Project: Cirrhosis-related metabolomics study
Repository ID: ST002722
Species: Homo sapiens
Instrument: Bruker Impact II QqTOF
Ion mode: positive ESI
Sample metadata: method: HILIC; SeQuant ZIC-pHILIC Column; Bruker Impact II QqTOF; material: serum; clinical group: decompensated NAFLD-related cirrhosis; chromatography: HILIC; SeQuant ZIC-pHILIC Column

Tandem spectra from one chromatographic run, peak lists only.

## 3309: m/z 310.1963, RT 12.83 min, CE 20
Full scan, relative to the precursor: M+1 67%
* 130.0503 = 6
* 273.1072 = 6
* 293.1905 = 4
* 295.1691 = 100
* 296.1724 = 25

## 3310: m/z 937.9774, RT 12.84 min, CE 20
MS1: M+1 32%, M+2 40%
* 478.0063 = 50
* 593.0035 = 100
* 594.9993 = 33
* 707.9994 = 70

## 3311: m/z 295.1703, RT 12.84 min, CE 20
* 295.1680 = 100

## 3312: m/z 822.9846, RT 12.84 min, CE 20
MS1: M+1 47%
* 593.0112 = 100

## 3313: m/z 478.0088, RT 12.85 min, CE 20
* 133.0281 = 100

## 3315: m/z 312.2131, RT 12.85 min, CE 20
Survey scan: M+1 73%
* 81.0696 = 5
* 193.1216 = 8
* 231.1380 = 5
* 295.1687 = 100
* 296.1715 = 25
* 297.1826 = 7
* 299.2002 = 8

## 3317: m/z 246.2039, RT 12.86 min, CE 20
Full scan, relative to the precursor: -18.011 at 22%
* 88.0760 = 17
* 116.0018 = 44
* 133.0275 = 67
* 228.1964 = 19
* 246.2056 = 100

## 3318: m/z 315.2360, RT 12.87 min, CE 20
* 81.0696 = 49
* 93.0702 = 46
* 135.1176 = 44
* 193.1217 = 100
* 231.1374 = 39
* 233.1496 = 36
* 299.1989 = 34
* 313.2171 = 61

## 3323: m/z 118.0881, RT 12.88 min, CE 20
* 118.0863 = 100

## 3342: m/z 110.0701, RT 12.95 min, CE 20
* 82.0531 = 100
* 83.0608 = 73

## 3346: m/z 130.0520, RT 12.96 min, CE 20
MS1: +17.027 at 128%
* 84.0440 = 100
* 111.0554 = 93

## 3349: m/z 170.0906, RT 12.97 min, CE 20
* 96.0687 = 100
* 109.0764 = 60
* 124.0876 = 100

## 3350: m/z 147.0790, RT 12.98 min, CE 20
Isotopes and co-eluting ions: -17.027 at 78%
* 84.0443 = 100
* 130.0503 = 54

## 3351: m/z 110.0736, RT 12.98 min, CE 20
* 82.0528 = 100
* 110.0725 = 64

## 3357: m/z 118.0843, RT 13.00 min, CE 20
* 118.0865 = 100

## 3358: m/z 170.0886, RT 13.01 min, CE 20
* 96.0684 = 100
* 124.0879 = 51
* 170.0923 = 29

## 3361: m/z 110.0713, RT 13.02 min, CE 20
* 82.0521 = 100
* 110.0715 = 77

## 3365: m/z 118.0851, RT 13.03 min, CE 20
* 118.0864 = 100

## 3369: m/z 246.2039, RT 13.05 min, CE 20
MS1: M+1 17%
* 88.0754 = 31
* 246.2061 = 100

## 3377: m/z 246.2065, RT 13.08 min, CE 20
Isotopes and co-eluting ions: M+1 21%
* 246.2052 = 100

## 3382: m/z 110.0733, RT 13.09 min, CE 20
* 82.0527 = 100
* 83.0605 = 100

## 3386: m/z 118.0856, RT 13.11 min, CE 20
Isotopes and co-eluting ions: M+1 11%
* 118.0864 = 100

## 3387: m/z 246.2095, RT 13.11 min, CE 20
* 81.0702 = 67
* 88.0765 = 100

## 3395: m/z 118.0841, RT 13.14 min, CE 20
* 118.0861 = 100

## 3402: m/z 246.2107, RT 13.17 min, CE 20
* 228.1942 = 100

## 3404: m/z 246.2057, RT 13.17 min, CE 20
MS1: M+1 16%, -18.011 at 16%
* 228.1939 = 26
* 246.2054 = 100

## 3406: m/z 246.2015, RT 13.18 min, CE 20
* 88.0763 = 99
* 228.1962 = 100

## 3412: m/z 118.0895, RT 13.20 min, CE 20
* 118.0864 = 100

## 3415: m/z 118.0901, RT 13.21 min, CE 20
* 118.0865 = 100

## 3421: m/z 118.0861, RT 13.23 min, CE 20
* 118.0865 = 100

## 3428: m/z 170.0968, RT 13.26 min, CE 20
* 96.0688 = 100
* 124.0882 = 63

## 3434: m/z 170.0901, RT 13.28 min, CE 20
* 96.0682 = 93
* 124.0869 = 100

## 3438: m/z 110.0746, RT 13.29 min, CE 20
* 82.0530 = 100
* 83.0598 = 99

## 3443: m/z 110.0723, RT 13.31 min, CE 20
* 82.0529 = 100

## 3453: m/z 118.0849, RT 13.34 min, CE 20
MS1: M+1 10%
* 118.0867 = 100

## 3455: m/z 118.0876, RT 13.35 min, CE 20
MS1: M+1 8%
* 118.0870 = 100

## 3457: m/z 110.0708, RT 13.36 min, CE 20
* 82.0534 = 100
* 110.0707 = 90

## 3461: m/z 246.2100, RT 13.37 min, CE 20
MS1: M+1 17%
* 88.0760 = 100

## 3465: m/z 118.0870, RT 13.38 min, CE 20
* 118.0867 = 100

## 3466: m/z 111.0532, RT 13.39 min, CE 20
* 82.0525 = 74
* 83.0602 = 100
* 111.0561 = 67

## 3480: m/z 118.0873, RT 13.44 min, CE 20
* 118.0865 = 100

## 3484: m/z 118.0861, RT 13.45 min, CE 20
* 118.0870 = 100

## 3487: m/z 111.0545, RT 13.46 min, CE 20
* 110.0723 = 88
* 111.0562 = 100

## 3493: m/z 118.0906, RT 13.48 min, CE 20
* 118.0861 = 100

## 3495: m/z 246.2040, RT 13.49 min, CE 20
* 88.0762 = 22
* 246.2046 = 100

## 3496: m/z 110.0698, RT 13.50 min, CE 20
* 82.0518 = 100

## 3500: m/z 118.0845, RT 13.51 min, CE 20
* 118.0863 = 100

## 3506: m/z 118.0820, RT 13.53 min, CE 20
* 72.0805 = 100

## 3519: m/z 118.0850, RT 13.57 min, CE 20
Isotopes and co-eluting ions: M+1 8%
* 118.0867 = 100

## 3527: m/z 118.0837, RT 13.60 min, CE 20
* 118.0869 = 100

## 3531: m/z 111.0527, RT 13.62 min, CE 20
* 82.0524 = 100
* 83.0599 = 79
